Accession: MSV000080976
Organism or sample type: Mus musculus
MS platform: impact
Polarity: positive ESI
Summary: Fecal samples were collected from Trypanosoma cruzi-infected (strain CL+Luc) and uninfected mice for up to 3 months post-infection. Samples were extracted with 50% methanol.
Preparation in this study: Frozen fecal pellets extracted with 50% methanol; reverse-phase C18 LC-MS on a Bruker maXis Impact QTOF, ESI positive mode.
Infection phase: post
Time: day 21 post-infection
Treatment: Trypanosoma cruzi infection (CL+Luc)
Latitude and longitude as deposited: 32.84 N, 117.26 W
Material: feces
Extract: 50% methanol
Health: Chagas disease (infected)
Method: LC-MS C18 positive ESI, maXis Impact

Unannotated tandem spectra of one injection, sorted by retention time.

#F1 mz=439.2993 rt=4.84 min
85.0347; 0.51 | 123.0495; 1.00 | 124.0533; 0.07 | 131.0757; 0.21 | 137.0662; 0.04 | 144.1075; 0.15 | 149.0657; 0.06 | 163.0806; 0.14 | 249.1897; 0.26 | 277.1841; 0.93 | 278.1870; 0.18 | 295.1929; 0.05 | 379.2151; 0.20 | 380.2159; 0.04

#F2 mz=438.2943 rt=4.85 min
85.0349; 0.57 | 103.0810; 0.09 | 123.0496; 1.00 | 124.0531; 0.08 | 131.0758; 0.38 | 137.0653; 0.06 | 144.1071; 0.14 | 149.0649; 0.05 | 163.0808; 0.13 | 249.1888; 0.21 | 277.1838; 0.74 | 278.1859; 0.14 | 379.2157; 0.18 | 380.2179; 0.05

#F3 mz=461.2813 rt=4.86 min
389.2542; 0.94 | 390.2577; 0.22 | 391.2603; 0.03 | 461.2749; 1.00

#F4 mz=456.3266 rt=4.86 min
103.0811; 0.09 | 117.0968; 0.03 | 131.0759; 0.52 | 132.0791; 0.05 | 175.1384; 0.03 | 389.2543; 1.00 | 454.3292; 0.08

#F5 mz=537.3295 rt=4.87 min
85.0353; 0.15 | 126.0265; 0.27 | 144.1077; 0.08 | 162.0606; 0.08 | 283.1671; 0.13 | 287.2241; 0.19 | 353.2361; 0.07 | 358.2069; 0.07 | 376.2125; 0.09 | 411.3265; 0.10 | 412.3092; 0.69 | 413.3134; 0.14 | 535.3083; 0.19 | 537.3218; 1.00

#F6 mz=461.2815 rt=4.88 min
389.2543; 1.00 | 390.2577; 0.22 | 461.2752; 0.95

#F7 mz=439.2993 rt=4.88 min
85.0350; 0.17 | 103.0806; 0.25 | 117.0953; 0.07 | 123.0499; 0.32 | 131.0758; 1.00 | 132.0788; 0.08 | 137.0655; 0.37 | 225.1691; 0.06 | 249.1889; 0.07 | 250.1469; 0.04 | 277.1833; 0.26 | 308.0720; 0.11 | 351.0901; 0.09 | 379.2167; 0.05

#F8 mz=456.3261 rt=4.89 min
103.0812; 0.07 | 131.0760; 0.43 | 132.0796; 0.04 | 389.2539; 1.00 | 454.3304; 0.04

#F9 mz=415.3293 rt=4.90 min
109.1068; 0.23 | 132.0164; 0.51 | 133.1062; 0.20 | 145.1061; 0.36 | 147.1224; 0.29 | 159.1217; 0.27 | 171.1232; 0.23 | 225.1668; 0.23 | 302.1452; 1.00 | 348.2593; 0.22 | 379.3060; 0.21 | 395.2927; 0.33 | 397.3155; 0.76 | 398.3133; 0.24

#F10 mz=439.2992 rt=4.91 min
85.0351; 0.21 | 103.0813; 0.22 | 117.0974; 0.06 | 123.0493; 0.31 | 131.0757; 1.00 | 132.0791; 0.12 | 137.0652; 0.89 | 177.0606; 0.13 | 250.1470; 0.06 | 277.1845; 0.24 | 308.0716; 0.30 | 325.1087; 0.08 | 351.0901; 0.18 | 379.2168; 0.07

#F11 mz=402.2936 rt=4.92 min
85.0349; 0.68 | 121.1068; 0.11 | 135.1209; 0.10 | 144.1075; 0.12 | 177.1683; 0.12 | 195.1799; 0.14 | 259.1948; 0.43 | 297.2095; 0.18 | 325.2044; 0.11 | 348.2939; 0.12 | 365.3204; 0.10 | 366.3036; 0.13 | 383.3296; 0.09 | 402.2879; 1.00

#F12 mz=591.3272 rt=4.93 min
299.1431; 0.28 | 300.1470; 0.06 | 343.1687; 0.18 | 344.1748; 0.07 | 348.2114; 0.07 | 406.2143; 0.07 | 421.2392; 0.07 | 464.2203; 0.28 | 465.2273; 0.28 | 466.2361; 1.00 | 467.2390; 0.29 | 468.2430; 0.05 | 589.3043; 0.11 | 591.3185; 0.23

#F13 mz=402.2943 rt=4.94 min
85.0349; 0.57 | 95.0896; 0.22 | 109.1077; 0.17 | 121.1089; 0.21 | 145.1062; 0.24 | 159.1218; 0.26 | 177.1694; 0.25 | 213.1687; 0.18 | 259.1969; 0.47 | 297.2102; 0.30 | 348.2916; 0.20 | 381.3195; 0.23 | 383.3303; 0.26 | 402.2889; 1.00

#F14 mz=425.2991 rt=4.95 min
133.1081; 0.17 | 145.1041; 0.17 | 157.1087; 0.14 | 159.1215; 0.22 | 185.1362; 0.16 | 211.1554; 0.14 | 225.1676; 0.24 | 227.1850; 1.00 | 228.1850; 0.22 | 245.1585; 0.16 | 353.2516; 0.95 | 354.2538; 0.34 | 371.2630; 0.75 | 372.2660; 0.23

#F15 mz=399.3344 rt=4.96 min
107.0910; 0.19 | 109.1061; 0.15 | 119.0904; 0.16 | 133.1061; 0.19 | 145.1057; 0.28 | 147.1221; 0.16 | 159.1221; 0.28 | 171.1225; 0.16 | 173.1368; 0.16 | 199.1524; 0.20 | 213.1687; 0.32 | 255.2149; 0.23 | 381.3181; 1.00 | 382.3225; 0.27

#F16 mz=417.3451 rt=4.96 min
107.0912; 0.27 | 133.1063; 0.25 | 145.1064; 0.36 | 147.1227; 0.22 | 159.1229; 0.31 | 199.1519; 0.27 | 201.1686; 0.21 | 213.1685; 0.32 | 253.1987; 0.27 | 255.2145; 0.22 | 302.1476; 0.27 | 381.3182; 1.00 | 382.3245; 0.35 | 399.3294; 0.65

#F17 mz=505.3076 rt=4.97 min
109.1063; 0.02 | 130.0905; 0.02 | 147.1226; 0.02 | 159.1223; 0.02 | 255.1739; 0.02 | 368.2707; 0.02 | 386.2783; 0.03 | 387.2847; 0.02 | 433.2802; 0.54 | 434.2850; 0.13 | 435.2855; 0.02 | 447.2958; 0.04 | 503.3019; 0.02 | 505.3007; 1.00

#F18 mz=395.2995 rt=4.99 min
147.0856; 0.60 | 151.0807; 0.41 | 161.1016; 0.28 | 163.0806; 0.54 | 175.0806; 0.44 | 175.1169; 0.28 | 227.1850; 0.30 | 245.1944; 0.61 | 255.1797; 0.29 | 273.1891; 0.50 | 330.2467; 1.00 | 359.2728; 0.86 | 360.2603; 0.47 | 377.2843; 0.94

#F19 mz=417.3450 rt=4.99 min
107.0911; 0.24 | 109.1075; 0.30 | 121.1064; 0.25 | 133.1058; 0.24 | 145.1066; 0.37 | 147.1224; 0.30 | 159.1207; 0.46 | 199.1528; 0.27 | 213.1685; 0.32 | 230.1240; 0.43 | 255.2141; 0.23 | 381.3184; 1.00 | 382.3206; 0.30 | 399.3300; 0.47

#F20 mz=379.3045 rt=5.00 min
72.0873; 0.13 | 95.0917; 0.13 | 109.1069; 0.08 | 147.1224; 0.08 | 171.1205; 0.08 | 194.1215; 0.09 | 245.1942; 0.12 | 255.1782; 0.08 | 263.2056; 0.11 | 344.2620; 0.27 | 361.2875; 0.22 | 362.2723; 0.38 | 363.2731; 0.09 | 379.2988; 1.00

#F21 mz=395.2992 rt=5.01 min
147.0859; 0.57 | 151.0806; 0.39 | 157.1062; 0.26 | 161.1008; 0.31 | 163.0800; 0.52 | 175.0803; 0.43 | 175.1169; 0.37 | 227.1836; 0.29 | 245.1940; 0.61 | 273.1902; 0.50 | 330.2467; 0.92 | 359.2726; 0.79 | 360.2587; 0.46 | 377.2829; 1.00

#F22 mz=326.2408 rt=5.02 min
81.0769; 0.13 | 86.1026; 1.00 | 93.0755; 0.28 | 105.0751; 0.25 | 107.0909; 0.23 | 117.0752; 0.20 | 131.0908; 0.30 | 132.1079; 0.58 | 133.1072; 0.75 | 135.1220; 0.53 | 149.1373; 0.38 | 151.1165; 0.25 | 159.1221; 0.33 | 177.1327; 0.34

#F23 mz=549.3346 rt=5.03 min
86.1034; 0.02 | 132.1066; 0.04 | 233.1563; 0.02 | 381.3176; 0.03 | 422.1271; 0.04 | 427.1954; 0.04 | 430.3062; 0.05 | 431.3076; 0.03 | 445.2060; 0.03 | 463.2169; 0.06 | 477.3060; 0.21 | 478.3128; 0.05 | 547.3581; 0.17 | 549.3270; 1.00

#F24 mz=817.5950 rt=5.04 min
159.1221; 0.05 | 337.2562; 0.10 | 355.2669; 1.00 | 356.2701; 0.28 | 357.2730; 0.03 | 373.2773; 0.61 | 374.2808; 0.18 | 391.2875; 0.04

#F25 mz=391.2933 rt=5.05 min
133.1065; 0.18 | 135.1223; 0.25 | 145.1059; 0.19 | 147.1221; 0.32 | 149.1385; 0.14 | 159.1220; 0.53 | 161.1376; 0.34 | 173.1376; 0.20 | 195.1423; 0.16 | 199.1526; 0.17 | 213.1692; 0.14 | 337.2560; 0.18 | 355.2664; 1.00 | 356.2707; 0.28

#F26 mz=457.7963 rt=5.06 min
95.0926; 0.22 | 131.0902; 0.17 | 133.1076; 0.16 | 145.1072; 0.13 | 149.1018; 0.59 | 159.1225; 0.17 | 173.1378; 0.14 | 175.1182; 0.12 | 228.0537; 0.35 | 297.1996; 0.13 | 355.2699; 0.22 | 389.2541; 1.00 | 427.2013; 0.12 | 445.2101; 0.14

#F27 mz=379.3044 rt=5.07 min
147.0858; 0.42 | 151.0804; 0.30 | 161.1013; 0.20 | 163.0806; 0.38 | 175.0803; 0.37 | 175.1166; 0.23 | 203.1111; 0.19 | 245.1943; 0.38 | 255.1788; 0.22 | 273.1891; 0.40 | 344.2619; 1.00 | 345.2651; 0.20 | 361.2882; 0.97 | 362.2911; 0.19

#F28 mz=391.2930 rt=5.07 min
133.1066; 0.23 | 135.1223; 0.24 | 145.1064; 0.20 | 147.1215; 0.31 | 149.1377; 0.15 | 159.1220; 0.53 | 161.1381; 0.31 | 173.1374; 0.22 | 177.1317; 0.17 | 199.1529; 0.16 | 213.1686; 0.18 | 337.2563; 0.37 | 355.2668; 1.00 | 356.2694; 0.24

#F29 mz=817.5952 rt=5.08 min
159.1220; 0.06 | 337.2561; 0.12 | 338.2596; 0.03 | 353.2512; 0.03 | 355.2668; 1.00 | 356.2703; 0.28 | 357.2725; 0.04 | 361.2883; 0.03 | 373.2770; 0.63 | 374.2808; 0.18 | 379.2995; 0.04 | 391.2874; 0.03

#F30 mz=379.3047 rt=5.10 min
147.0860; 0.48 | 151.0807; 0.29 | 161.1015; 0.23 | 163.0806; 0.43 | 175.0804; 0.35 | 175.1171; 0.28 | 203.1115; 0.20 | 227.1846; 0.19 | 245.1947; 0.39 | 255.1787; 0.20 | 273.1891; 0.41 | 344.2622; 1.00 | 345.2654; 0.19 | 361.2888; 0.96
